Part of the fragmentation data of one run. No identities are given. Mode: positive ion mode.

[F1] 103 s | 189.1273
mz,intensity
69.0339,15
69.0704,4
79.0216,13
81.0702,5
91.0543,4
93.0703,4
105.0701,23
107.0857,3
109.0654,3
113.1405,2
115.0541,3
119.0491,3
119.0855,34
120.0885,3
129.0694,4
131.0853,5
133.0645,6
133.1012,22
135.0807,4
136.8368,2
137.0112,3
143.0852,16
144.9469,15
145.0645,5
145.1009,16
147.0803,22
147.1166,33
156.0935,23
159.1165,5
160.0883,3
161.0958,11
161.1325,21
171.1165,56
172.1203,3
174.1035,14
189.1273,100

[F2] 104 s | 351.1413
mz,intensity
64.9893,27
79.0216,17
137.0208,18
139.0235,3
147.0416,5
152.0337,4
152.0438,33
164.0441,59
179.0706,4
211.0937,4
228.9292,5
229.9418,4
232.2137,4
248.8394,4
273.9259,6
287.0187,9
351.1413,100

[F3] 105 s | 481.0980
mz,intensity
73.0885,4
73.8793,3
85.0286,7
137.0594,88
149.0952,3
153.0175,5
181.1592,4
188.2167,3
265.0855,18
285.1136,4
297.1120,14
315.9283,3
319.0442,100
320.0472,8
348.6873,4
394.9329,3

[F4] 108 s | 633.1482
mz,intensity
85.0290,2
102.1366,2
153.0185,12
175.9765,2
185.0422,8
197.9613,4
215.9717,14
224.9480,2
241.9503,13
250.0282,32
251.0355,15
255.0499,11
262.0288,10
263.0365,10
265.9506,100
266.9559,15
267.9626,2
268.0392,12
269.0470,4
277.9492,18
291.9669,3
307.9631,2
308.0276,4
317.0473,2
319.6594,2
342.0178,7
343.0274,8
347.0941,47
360.0309,2
367.9822,5
374.0437,4
386.0387,3
440.3959,2
455.2656,2

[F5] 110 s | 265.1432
mz,intensity
59.0496,4
69.0705,7
93.0702,7
97.0650,13
105.0702,37
107.0494,4
109.0649,14
117.0697,6
119.0859,7
121.0649,6
131.0854,50
133.0647,7
133.1012,14
142.9498,7
143.0854,15
145.0645,16
145.1006,6
147.0804,4
149.0598,7
159.0802,18
159.1165,27
161.0958,29
163.0753,5
173.1326,100
174.1363,5
177.1273,7
187.0759,6
189.1266,5
191.1427,13
201.1282,26
204.9660,4
205.0851,13
219.1375,30
235.1314,6
247.1325,19
265.1433,15

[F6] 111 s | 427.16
mz,intensity
63.9622,100
75.0448,10
193.0845,6
215.1078,7
228.9960,6
359.1124,11
398.0156,7

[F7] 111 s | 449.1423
mz,intensity
71.9298,2
116.8868,2
138.9341,2
171.0264,9
189.0517,3
250.0807,4
251.0852,9
258.0524,2
260.2328,2
287.0539,2
287.1228,2
296.0650,2
301.1024,4
320.0970,2
355.1141,13
387.1428,3
401.1209,21
403.1342,4
431.1316,43
432.1337,6
449.1411,100

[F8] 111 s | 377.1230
mz,intensity
67.0547,23
69.0340,28
83.0131,46
93.0704,25
95.0495,39
97.0286,38
97.0651,19
105.0703,19
119.0856,21
121.0649,21
137.0598,30
145.0649,24
157.1014,21
159.0803,26
161.0599,33
171.0811,19
177.0546,32
180.0934,20
183.0811,20
185.0959,26
189.0544,53
193.1013,20
195.1170,20
197.0958,21
199.0750,21
201.0911,27
205.0496,26
211.0760,25
211.1120,26
221.0963,23
225.0910,28
239.1066,36
249.0918,21
253.0860,21
267.1008,34
359.1122,100

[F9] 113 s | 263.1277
mz,intensity
81.0704,21
93.0701,14
97.0651,15
105.0701,13
107.0493,11
109.0650,32
119.0857,13
121.0649,19
121.1012,16
127.0753,11
131.0855,49
147.0802,43
149.0595,15
158.0724,13
159.0804,80
159.1165,16
161.0960,91
161.1322,13
171.1166,21
172.0881,13
173.0960,32
173.1321,19
175.0754,26
175.1117,13
177.0908,25
184.0880,19
185.0958,22
187.1116,100
189.1274,60
199.1116,56
203.1057,30
205.1225,13
217.1223,33
227.1071,12
245.1162,18
263.1276,52

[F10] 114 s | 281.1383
mz,intensity
69.0705,27
81.0705,39
85.0287,49
93.0705,40
105.0702,23
107.0859,39
109.0651,100
119.0857,29
121.0647,70
121.1011,91
127.0753,28
131.0854,59
133.1014,42
135.0806,31
137.0598,30
147.0800,66
147.1167,28
149.0960,29
151.1115,41
159.0802,54
161.1326,49
163.1110,45
165.0541,45
171.1171,42
173.1324,32
175.0754,44
177.1277,27
179.1063,23
189.1268,69
191.1067,27
199.1119,30
207.1014,31
217.1218,62
235.1328,69
263.1273,40
281.1393,47

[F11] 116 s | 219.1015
mz,intensity
63.8831,3
69.0703,4
93.0702,3
97.0652,4
105.0698,3
121.0648,4
129.0699,14
131.0855,28
134.9560,6
141.0699,17
144.0567,3
145.1010,3
150.9511,3
152.9666,3
157.0648,18
158.0726,8
159.0804,32
159.1162,5
160.0514,3
161.0961,4
163.0754,3
169.0644,15
170.0724,7
173.1325,3
174.0675,50
175.0751,13
186.0675,11
189.0909,100
190.0944,8
191.0701,3
191.1066,6
192.9620,7
201.0909,43
201.1633,3
202.0945,3
219.1014,44

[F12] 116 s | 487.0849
mz,intensity
63.9253,15
63.9289,3
114.0919,2
153.0181,4
185.0420,100
186.0457,2
324.0237,92
325.0309,34
361.0401,7
487.0844,24

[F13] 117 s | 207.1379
mz,intensity
67.0548,10
69.0341,5
69.0703,4
81.0704,5
83.0496,5
85.0288,9
85.0652,9
93.0703,8
95.0494,5
95.0859,76
105.0701,11
107.0858,25
109.0651,7
109.1014,5
113.0597,5
119.0856,25
121.1012,18
123.0805,72
123.1168,10
131.0857,5
133.1012,7
137.0959,9
147.0801,8
147.1167,18
149.0960,100
150.0993,7
151.0753,10
161.1323,27
165.1273,16
171.1168,11
174.1037,4
179.0705,5
184.9696,5
189.1272,37
190.1308,4
207.1377,56

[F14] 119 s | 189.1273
mz,intensity
55.0548,2
69.0339,6
69.0702,2
79.0216,2
81.0702,2
83.0860,1
91.0543,2
93.0702,5
95.0493,1
95.0861,1
105.0701,16
107.0856,2
109.0650,1
119.0856,26
121.0647,1
129.0697,2
131.0854,7
133.0648,2
133.1010,13
135.0804,2
143.0853,5
144.9469,4
145.1008,7
146.0729,1
147.0803,20
147.1166,23
156.0933,10
159.0803,2
160.0877,5
161.0956,11
161.1324,21
171.1166,19
172.1206,1
174.1037,27
175.1068,2
189.1273,100

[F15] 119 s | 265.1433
mz,intensity
69.0704,11
81.0340,14
93.0702,9
97.0651,19
105.0701,40
107.0857,8
109.0651,15
117.0699,10
119.0856,12
121.0286,18
121.0647,12
131.0854,58
133.0643,12
133.1010,14
143.0855,13
145.0645,16
145.1012,8
147.0803,10
149.0593,12
159.0802,29
159.1167,29
161.0959,29
163.0752,10
173.1323,100
174.1355,8
175.1480,8
177.0907,9
177.1270,8
191.1426,18
201.1271,42
205.0858,11
219.1377,30
229.1218,7
235.1322,9
247.1326,24
265.1427,13

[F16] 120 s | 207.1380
mz,intensity
63.9641,6
63.9679,12
67.0547,14
69.0339,6
71.0496,5
81.0701,7
83.0494,5
85.0653,10
93.0701,10
95.0859,68
105.0701,14
107.0857,22
109.0650,8
109.1012,6
119.0857,24
121.1012,22
123.0805,69
123.1165,9
131.0854,6
133.1010,11
137.0962,9
147.0803,8
147.1167,24
149.0960,100
150.0995,8
151.0753,25
161.1324,41
165.1276,17
171.1174,9
174.1039,6
179.0336,9
179.0698,17
184.9697,12
189.1275,43
192.0421,10
207.1378,59

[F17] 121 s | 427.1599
mz,intensity
69.0340,19
85.0288,24
95.0495,21
97.0651,25
109.0651,35
121.0651,27
125.0234,100
131.0858,19
135.0446,14
137.0598,34
147.0801,31
149.0597,32
149.0961,27
159.0806,28
161.0596,25
163.0755,33
173.0957,31
177.0546,47
177.0913,25
185.0959,17
187.1116,19
189.0543,30
197.0966,32
199.1117,19
201.0912,21
205.0866,21
213.0910,10
215.1072,18
225.0917,19
227.1067,21
231.1021,18
239.1071,26
241.0858,17
243.1016,22
267.1025,16
359.1137,35

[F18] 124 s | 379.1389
mz,intensity
95.0494,23
97.0650,24
114.0914,22
121.0651,17
125.0598,26
135.0441,13
137.0597,35
147.0806,22
149.0598,21
157.1009,21
161.0598,15
169.1008,18
171.0804,15
177.0546,53
181.1012,13
183.1166,17
185.0958,32
197.0959,26
199.0751,13
199.1118,24
209.0964,31
211.1114,24
213.0909,41
217.0496,33
227.1066,54
231.1019,17
237.0913,34
239.1066,14
241.0854,20
255.1018,47
273.1119,100
283.0960,25
287.1282,17
301.1076,17
315.1219,14
319.1183,34

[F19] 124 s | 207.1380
mz,intensity
55.0550,10
69.0340,12
69.0704,8
71.0496,8
81.0703,15
93.0703,19
95.0859,23
105.0701,40
107.0858,35
109.0651,14
109.1015,9
119.0856,53
121.1014,23
123.0806,35
123.1170,9
133.1011,29
135.0805,21
135.1165,13
137.0963,14
145.1013,9
147.0802,16
147.1167,100
149.0961,29
151.0752,34
159.1167,10
161.0595,14
161.0961,10
161.1324,76
165.1274,10
171.1165,13
177.1271,15
179.0699,24
184.9692,18
189.1273,45
192.0424,12
207.1377,85

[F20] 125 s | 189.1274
mz,intensity
55.0548,3
67.0547,2
69.0340,19
69.0705,4
79.0546,2
81.0703,5
83.0495,3
91.0546,4
93.0703,6
95.0494,2
95.0858,3
105.0701,23
107.0860,5
117.0698,3
119.0493,8
119.0856,39
121.1013,2
129.0701,5
131.0854,4
133.0648,9
133.1011,17
135.0804,7
143.0855,18
145.1009,10
147.0803,24
147.1167,38
156.0932,15
159.1172,5
160.0881,4
161.0959,13
161.1323,37
162.1357,3
171.1166,39
172.1200,3
174.1038,12
189.1273,100

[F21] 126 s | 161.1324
mz,intensity
55.0549,7
55.9351,2
63.9564,8
67.0547,2
69.0705,7
79.0548,2
81.0704,8
91.0547,9
93.0703,8
105.0702,51
106.0734,2
107.0855,4
119.0856,66
119.9571,2
120.0886,3
121.1013,2
131.0855,2
133.0648,2
133.1011,44
134.1046,2
159.1169,4
161.1324,100

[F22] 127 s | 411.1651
mz,intensity
69.0340,25
75.0446,100
95.0495,41
109.0650,28
121.0647,23
125.0597,25
135.0440,36
137.0598,62
145.0644,23
147.0800,67
157.1008,43
159.0802,21
169.1013,54
171.0798,21
175.0753,26
177.0545,65
185.0957,70
187.0750,23
187.1118,21
193.0861,35
195.0802,23
195.1168,21
197.0957,76
203.1067,24
209.0960,38
211.1113,28
213.0911,85
227.1069,33
231.1018,29
237.0907,22
241.0853,26
241.1217,21
251.1064,27
255.1010,27
269.1170,32
279.1003,26

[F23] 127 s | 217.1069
mz,intensity
55.0549,10
67.0548,2
83.0496,19
83.0860,3
85.0652,4
87.0444,6
89.0238,4
89.0601,8
101.0599,15
111.0442,62
112.0477,3
113.0598,3
127.0754,7
129.0546,8
155.0701,100
156.0735,6
157.0109,5
173.0807,40
174.0844,3
199.0961,3
217.1067,21

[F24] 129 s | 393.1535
mz,intensity
63.9628,25
79.0546,19
81.0704,18
95.0494,35
97.0650,36
105.0700,21
107.0492,20
109.0651,23
121.0648,50
123.0440,18
125.0597,56
133.0647,25
135.0438,24
137.0596,49
143.0853,27
145.0645,27
147.0802,100
149.0595,28
153.0543,24
157.1009,38
159.0803,19
159.1165,18
161.0597,24
161.0960,21
169.1009,27
171.0803,25
173.0597,21
175.0749,20
175.1113,22
185.0957,74
193.0856,69
199.1113,25
203.1062,37
213.0905,54
227.1060,22
231.1012,47

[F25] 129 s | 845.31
mz,intensity
63.9886,3
433.1463,100
434.1497,98
435.1524,25

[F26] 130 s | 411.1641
mz,intensity
71.0497,17
95.0495,30
97.0652,27
107.0494,11
109.0652,26
111.0443,10
121.0649,40
125.0595,31
133.0645,20
135.0440,18
137.0593,38
145.0647,25
145.1011,10
147.0804,100
153.0544,27
157.1011,25
159.0799,16
159.1163,19
161.0594,23
161.0963,10
169.1012,23
171.0807,20
173.0597,10
175.0761,11
175.1117,25
179.0696,10
185.0957,47
187.0752,19
189.0911,21
193.0860,68
203.1068,27
213.0909,68
227.1066,18
231.1007,58
255.1010,18
273.1138,15

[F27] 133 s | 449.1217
mz,intensity
53.9231,7
63.9295,43
63.9333,55
114.0916,13
153.0181,86
187.1656,6
287.0544,100
297.0760,10
340.2053,6
369.3964,7

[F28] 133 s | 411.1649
mz,intensity
71.0497,17
95.0495,46
97.0651,33
105.0699,18
109.0650,20
119.0857,16
121.0647,41
123.0441,20
125.0599,46
133.0644,29
135.0438,19
135.1168,16
137.0596,43
145.0649,17
147.0803,100
149.0595,22
153.0546,24
157.1009,35
159.0803,20
161.0594,18
161.0957,17
169.1013,28
171.0804,17
173.0595,23
173.0961,18
175.0755,28
175.1111,17
185.0957,64
187.0752,21
193.0857,67
199.1114,16
203.1070,40
213.0912,73
227.1067,25
231.1010,53
259.0966,16

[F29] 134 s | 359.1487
mz,intensity
59.0498,3
69.0704,5
83.0495,3
105.0701,100
106.0731,4
114.0916,6
119.0493,14
119.0856,23
127.0391,2
129.0697,4
131.0857,5
133.0647,19
133.1012,2
143.0854,14
145.1011,13
147.0802,21
147.1167,66
153.0181,60
156.0931,16
159.1164,5
161.1322,16
171.1168,31
189.1270,27

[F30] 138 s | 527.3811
mz,intensity
96.0811,5
113.1076,4
114.0915,100
115.0949,10
132.1018,3
169.1332,3
209.1647,8
226.1909,2
227.1751,7
228.1592,34
229.1627,7
245.1859,8
322.2482,3
340.2590,5
341.2419,11
342.2467,4
358.2698,6
453.3428,2

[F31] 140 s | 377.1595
mz,intensity
59.0498,64
81.0704,9
95.0496,13
109.0651,41
111.0443,10
123.0442,33
127.0753,10
137.0597,37
155.0701,51
163.0390,19
163.0755,10
185.0956,11
189.0553,8
191.0702,17
203.0701,14
211.1115,9
213.0911,15
225.1276,11
231.0648,10
231.1010,11
239.1065,9
253.1220,19
257.1169,8
259.0963,12
262.0834,33
271.1328,14
277.1067,22
281.1175,11
299.1276,75
300.1321,12
301.1074,28
317.1391,10
327.1226,73
345.1336,9
359.1488,100
377.1592,47

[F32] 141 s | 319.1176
mz,intensity
81.0703,34
95.0496,53
97.0652,23
109.0651,74
123.0441,38
127.0753,44
137.0597,38
141.0546,26
143.0853,21
151.0387,21
155.0700,32
159.0443,31
161.0600,19
165.0547,58
169.1015,22
181.1013,21
183.1168,27
185.0954,21
187.0389,36
197.0961,24
199.1117,49
205.0495,100
209.0964,41
211.1118,39
213.0907,36
215.1067,20
227.1066,76
229.1233,22
237.0910,23
241.0861,20
245.1178,22
255.1012,46
259.0963,19
273.1120,28
283.0965,19
301.1069,45

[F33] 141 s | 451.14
mz,intensity
59.9597,3
103.0456,2
114.0916,25
139.0394,3
150.8742,2
153.0180,4
184.1207,2
209.1650,4
228.1596,4
264.8333,2
287.0552,48
288.0274,5
288.0582,100
289.0609,24

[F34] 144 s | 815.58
mz,intensity
64.0896,1
64.0934,8
238.7455,1
495.1841,1
496.4008,1
714.6755,1
815.5809,100

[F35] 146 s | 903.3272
mz,intensity
185.0422,5
301.1060,2
355.1154,7
401.1607,4
419.1693,3
445.1474,24
446.1500,3
463.1581,100
464.1614,13

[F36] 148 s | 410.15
mz,intensity
55.0186,35
75.0447,100
95.0495,52
97.0652,72
109.0650,36
125.0600,56
137.0597,58
145.0650,49
147.0438,45
147.0805,55
161.0600,39
165.0546,50
169.1009,35
181.1011,35
183.0804,34
185.0957,45
187.0393,81
187.1120,35
189.0546,78
197.0961,70
199.1120,37
201.0547,47
211.1124,39
213.0911,45
215.1067,53
217.0499,52
225.0909,81
227.1069,46
239.1072,53
243.1017,60
253.0863,62
267.1017,53
271.0970,35
285.1125,36
295.0970,45
313.1080,35

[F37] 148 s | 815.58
mz,intensity
64.0272,8
67.0220,1
229.0584,1
244.8322,1
252.3009,1
262.2998,1
328.3957,1
473.4120,1
815.5799,100

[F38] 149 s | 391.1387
mz,intensity
63.9510,37
69.0339,24
81.0703,18
83.0132,38
95.0496,22
97.0288,36
97.0653,22
121.0646,17
137.0595,24
147.0800,18
149.0231,36
149.0597,17
161.0595,20
165.0542,16
171.0804,17
173.0958,17
177.0549,29
183.0804,21
185.0958,21
189.0546,60
193.1010,17
195.1167,17
197.0953,24
199.0748,19
201.0908,18
211.0750,18
217.0488,16
223.1119,22
225.0904,23
239.1070,29
251.1064,18
267.1020,29
295.0956,17
331.1172,19
359.1122,100
373.1273,21

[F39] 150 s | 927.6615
mz,intensity
927.6614,100

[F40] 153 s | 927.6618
mz,intensity
927.6609,100

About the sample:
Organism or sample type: Euphorbiaceae
Acquired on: Q-Exactive Plus
Study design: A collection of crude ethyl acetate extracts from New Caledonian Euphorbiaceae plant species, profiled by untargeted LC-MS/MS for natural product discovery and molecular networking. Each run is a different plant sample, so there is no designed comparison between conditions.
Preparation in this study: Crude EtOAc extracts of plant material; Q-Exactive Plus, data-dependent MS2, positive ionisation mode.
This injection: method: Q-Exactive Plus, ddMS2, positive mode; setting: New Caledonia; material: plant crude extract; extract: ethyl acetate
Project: New Caledonian Euphorbiaceae part1
Tags: euphorbiaceae, new-caledonia
